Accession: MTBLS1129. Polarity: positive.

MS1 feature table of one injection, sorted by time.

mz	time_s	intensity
149.931	635	1.3e4
121.965	635	1.3e4
301.075	635	8.0e3
425.213	635	6.3e3
405.261	635	5.7e4
625.392	635	4.1e4
165.114	635	3.7e4
158.963	635	2.8e4
669.417	635	2.5e4
118.122	635	2.4e4
359.239	635	1.8e4
463.219	635	1.8e4
217.104	635	1.8e4
713.445	635	1.1e4
441.236	635	1.0e4
532.383	635	7.8e3
189.113	635	7.3e3
326.875	635	6.1e3
204.122	635	5.8e3
148.085	635	1.5e4
576.409	635	9.6e3
110.071	635	7.0e3
620.436	635	7.0e3
162.102	635	6.1e3
349.183	636	5.3e4
230.141	636	5.0e4
261.130	636	3.3e4
305.155	636	3.1e4
802.535	636	2.6e4
783.069	636	2.2e4
900.564	636	1.4e4
764.541	636	4.8e4
723.495	636	3.5e4
828.550	636	3.4e4
721.475	636	3.2e4
781.058	636	2.4e4
722.491	636	1.6e4
816.580	636	1.3e4
896.536	636	1.3e4
738.513	636	1.2e4
818.594	636	1.0e4
860.613	636	6.7e3
842.517	636	5.6e4
344.874	636	4.8e4
759.067	636	4.8e4
844.531	636	4.5e4
791.556	636	4.2e4
777.545	636	4.2e4
198.940	636	3.2e4
372.269	636	3.2e4
474.832	636	3.1e4
232.927	636	3.1e4
786.882	636	2.7e4
836.605	636	2.6e4
273.914	636	2.3e4
795.595	636	2.1e4
494.810	636	2.0e4
772.057	636	1.9e4
771.049	636	1.7e4
385.901	636	1.6e4
870.543	636	1.6e4
784.869	636	1.5e4
749.518	636	1.5e4
477.757	636	1.4e4
750.036	636	1.4e4
791.058	636	1.3e4
784.060	636	1.3e4
764.057	636	1.2e4
476.311	636	1.1e4
794.069	636	1.1e4
360.219	636	1.0e4
838.628	636	1.0e4
346.259	636	9.5e3
456.252	636	8.0e3
820.508	636	7.8e3
871.568	636	7.6e3
520.338	636	6.6e3
384.776	636	6.5e3
526.290	636	5.7e3
544.342	636	5.5e3
522.355	636	5.4e3
463.742	636	4.9e4
735.581	636	4.6e4
814.634	636	4.4e4
392.777	636	4.2e4
506.359	636	4.1e4
464.748	636	4.1e4
385.755	636	4.0e4
706.537	636	4.0e4
603.534	636	4.0e4
601.516	636	3.8e4
321.210	636	3.7e4
390.763	636	3.5e4
575.504	636	3.4e4
702.542	636	3.3e4
381.740	636	3.1e4
502.324	636	3.1e4
404.785	636	3.0e4
362.237	636	2.8e4
720.578	636	2.7e4
728.559	636	2.7e4
700.526	636	2.5e4
405.785	636	2.3e4
386.760	636	2.2e4
797.512	636	2.2e4
391.269	636	2.1e4
424.778	636	2.0e4
337.204	636	1.8e4
364.258	636	1.7e4
361.271	636	1.7e4
410.765	636	1.6e4
426.319	636	1.5e4
336.221	636	1.5e4
395.758	636	1.4e4
753.537	636	1.3e4
797.623	636	1.3e4
837.618	636	1.2e4
385.284	636	1.2e4
490.811	636	1.2e4
456.754	636	1.2e4
380.269	636	1.2e4
143.980	636	1.2e4
425.781	636	1.1e4
464.348	636	1.1e4
528.719	636	1.1e4
497.196	636	1.1e4
370.746	636	9.8e3
599.497	636	9.6e3
344.241	636	9.4e3
476.748	636	8.7e3
800.629	636	8.4e3
758.036	636	8.4e3
404.286	636	7.5e3
216.950	636	6.9e3
475.215	636	6.8e3
583.509	636	6.6e3
548.403	636	6.4e3
294.161	636	6.3e3
594.481	636	6.1e3
611.539	636	6.1e3
398.969	636	6.0e3
370.244	636	6.0e3
807.083	636	5.9e3
417.792	636	5.9e3
383.255	636	5.8e3
360.848	636	5.4e3
230.889	637	4.9e4
247.891	637	2.5e4
577.521	637	2.5e4
627.533	637	2.0e4
776.548	637	1.9e4
605.554	637	1.8e4
242.913	637	1.5e4
472.733	637	1.5e4
394.747	637	1.4e4
730.523	637	1.3e4
830.557	637	1.3e4
248.900	637	9.2e3
450.739	637	8.4e3
625.517	637	8.2e3
860.498	637	7.7e3
719.434	637	7.4e3
472.240	637	6.5e3
420.766	637	5.7e3
265.900	637	5.4e3
716.518	637	4.4e4
271.916	637	4.2e4
98.961	637	4.1e4
407.758	637	2.0e4
577.514	637	1.9e4
100.956	637	1.8e4
299.890	637	1.3e4
377.740	637	1.2e4
347.816	637	1.0e4
407.250	637	9.8e3
165.987	637	3.5e4
124.956	637	1.8e4
167.984	637	9.0e3
481.228	637	7.1e3
463.268	637	7.1e3
173.928	637	6.2e3
96.961	638	5.5e4
943.395	638	3.8e4
163.989	638	2.4e4
941.389	638	2.3e4
945.401	638	2.0e4
953.426	638	1.7e4
971.421	638	9.3e3
946.392	638	5.8e3
230.138	638	3.9e4
90.507	638	2.3e4
369.352	638	1.6e4
126.969	638	1.2e4
197.915	638	1.0e4
261.888	638	6.8e3
259.895	638	6.0e3
172.956	638	4.6e4
131.929	638	3.0e4
241.881	638	2.8e4
225.911	638	2.6e4
